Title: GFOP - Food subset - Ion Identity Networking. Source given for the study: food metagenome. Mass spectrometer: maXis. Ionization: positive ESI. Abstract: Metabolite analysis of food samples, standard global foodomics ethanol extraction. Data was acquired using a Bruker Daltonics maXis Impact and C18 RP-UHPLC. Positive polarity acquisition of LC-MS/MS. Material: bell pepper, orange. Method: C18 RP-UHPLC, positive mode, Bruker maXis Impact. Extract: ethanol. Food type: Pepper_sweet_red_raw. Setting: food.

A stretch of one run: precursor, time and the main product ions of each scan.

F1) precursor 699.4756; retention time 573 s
data = [(263.241, 4), (575.507, 9), (576.523, 4), (599.509, 7), (699.477, 100)]

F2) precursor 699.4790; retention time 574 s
data = [(384.327, 8), (575.506, 12), (576.508, 5), (599.497, 9), (600.507, 4), (699.477, 100)]

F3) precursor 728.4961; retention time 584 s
data = [(117.092, 3), (245.227, 4), (262.255, 8), (280.268, 16), (298.277, 13), (316.290, 3), (534.493, 8), (552.501, 32), (553.499, 9), (570.509, 9), (601.515, 4), (728.496, 100)]

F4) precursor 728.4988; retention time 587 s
data = [(285.243, 7), (286.257, 4), (335.262, 4), (337.104, 11), (389.255, 5), (552.498, 5), (599.505, 5), (725.495, 4), (728.497, 100)]

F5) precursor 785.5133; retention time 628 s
data = [(184.075, 3), (417.240, 2), (592.379, 2), (649.411, 2), (657.587, 4), (658.584, 2), (762.515, 6), (763.015, 2), (763.514, 2), (764.031, 2), (765.500, 2), (783.553, 2), (785.513, 100)]

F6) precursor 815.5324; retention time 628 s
data = [(377.267, 9), (673.596, 4), (674.615, 4), (688.630, 3), (815.528, 100)]

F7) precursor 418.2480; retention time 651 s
data = [(93.071, 3), (107.050, 4), (122.073, 7), (123.080, 4), (150.069, 64), (151.076, 100), (152.082, 19), (163.078, 6), (177.090, 5), (191.108, 40), (192.112, 4), (416.367, 61)]

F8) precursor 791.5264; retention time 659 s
data = [(511.246, 1), (511.291, 4), (535.285, 5), (536.290, 2), (615.514, 2), (789.548, 13), (791.529, 100)]

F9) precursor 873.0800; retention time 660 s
data = [(87.044, 2), (200.124, 2), (417.245, 3), (475.290, 3), (533.336, 3), (591.376, 3), (649.408, 3), (707.447, 2), (765.503, 2), (823.534, 2), (849.574, 2), (873.079, 100)]

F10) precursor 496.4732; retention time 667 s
data = [(198.190, 3), (226.254, 46), (227.255, 9), (268.263, 100), (269.267, 26), (286.275, 15), (287.278, 4), (309.816, 3), (318.793, 5), (336.801, 6), (381.799, 7), (426.798, 6), (444.809, 4), (494.567, 7)]

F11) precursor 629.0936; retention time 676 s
data = [(107.086, 3), (131.088, 3), (135.117, 3), (145.103, 5), (183.117, 3), (318.315, 3), (335.248, 4), (345.343, 3), (360.327, 4), (396.366, 5), (422.370, 4), (426.376, 5), (447.295, 4), (448.422, 3), (535.471, 3), (540.478, 4), (614.533, 6), (629.096, 100)]

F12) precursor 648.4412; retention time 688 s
data = [(337.106, 3), (380.248, 1), (389.252, 2), (423.276, 2), (438.286, 1), (447.287, 1), (467.316, 2), (593.274, 3), (594.284, 2), (632.080, 1), (632.759, 1), (648.441, 100)]

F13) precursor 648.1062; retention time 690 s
data = [(337.108, 4), (351.231, 2), (380.245, 1), (429.272, 1), (438.291, 2), (447.295, 1), (467.312, 1), (505.333, 1), (563.376, 2), (593.275, 3), (594.274, 2), (632.423, 4), (632.758, 1), (648.106, 100)]

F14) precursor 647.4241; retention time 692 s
data = [(337.110, 11), (409.264, 5), (479.791, 8), (510.316, 6), (563.382, 5), (591.372, 5), (593.277, 9), (594.285, 5), (621.428, 4), (632.428, 8), (644.611, 7), (647.424, 100)]

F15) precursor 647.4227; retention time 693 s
data = [(337.103, 6), (389.261, 6), (593.280, 10), (621.421, 12), (632.089, 10), (632.420, 11), (647.421, 100)]

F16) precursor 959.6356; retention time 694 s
data = [(206.141, 4), (359.208, 3), (563.384, 4), (959.637, 100)]

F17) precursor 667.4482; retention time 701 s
data = [(613.486, 3), (651.767, 4), (665.529, 4), (667.451, 100)]

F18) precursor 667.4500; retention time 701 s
data = [(467.308, 3), (505.334, 4), (651.432, 4), (664.478, 2), (667.447, 100)]

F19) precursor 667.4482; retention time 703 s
data = [(215.149, 1), (423.274, 1), (447.286, 1), (452.284, 1), (510.327, 3), (533.338, 2), (651.451, 2), (651.774, 4), (652.105, 2), (665.539, 1), (667.450, 100)]

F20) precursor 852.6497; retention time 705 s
data = [(851.537, 4), (852.654, 100)]

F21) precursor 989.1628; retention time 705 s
data = [(522.449, 4), (707.444, 3), (766.512, 3), (820.632, 4), (986.180, 4), (989.163, 100)]

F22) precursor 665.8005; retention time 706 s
data = [(136.065, 54), (409.267, 97), (467.307, 50), (496.329, 78), (651.425, 58), (651.776, 100), (652.116, 67), (662.402, 52)]

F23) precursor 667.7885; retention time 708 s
data = [(380.240, 1), (389.250, 1), (417.244, 1), (438.294, 3), (440.205, 2), (495.263, 1), (496.270, 2), (497.279, 1), (505.334, 2), (510.561, 1), (551.337, 1), (552.333, 2), (553.337, 1), (608.391, 3), (622.421, 1), (651.771, 2), (665.452, 1), (667.790, 100)]

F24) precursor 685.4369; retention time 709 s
data = [(685.437, 100)]

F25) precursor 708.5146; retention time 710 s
data = [(439.206, 9), (495.266, 61), (496.270, 22), (497.275, 3), (551.329, 99), (552.334, 42), (553.335, 6), (607.391, 100), (608.398, 37), (609.400, 11), (663.456, 88), (664.459, 46), (665.462, 9), (687.474, 6), (708.521, 3)]

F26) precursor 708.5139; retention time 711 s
data = [(439.204, 10), (440.211, 5), (495.268, 64), (496.273, 24), (497.277, 4), (551.331, 89), (552.333, 31), (553.343, 6), (607.393, 100), (608.398, 45), (609.400, 8), (663.454, 81), (664.460, 42), (665.464, 6), (687.468, 8)]

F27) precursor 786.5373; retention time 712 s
data = [(123.092, 15), (124.088, 100), (125.083, 42), (127.086, 5), (495.268, 10), (496.266, 5), (551.330, 13), (607.388, 14), (608.396, 4), (663.453, 12), (664.455, 8), (783.527, 4), (784.215, 3)]

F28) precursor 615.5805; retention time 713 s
data = [(615.448, 2), (615.580, 100)]

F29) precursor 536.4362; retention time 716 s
data = [(119.087, 3), (145.102, 5), (157.102, 4), (281.296, 15), (282.281, 100), (283.285, 17), (299.306, 25), (300.308, 6)]

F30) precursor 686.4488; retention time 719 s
data = [(417.250, 2), (452.282, 2), (559.518, 3), (615.504, 4), (670.784, 4), (671.085, 2), (671.117, 3), (671.450, 3), (671.785, 3), (686.452, 100)]
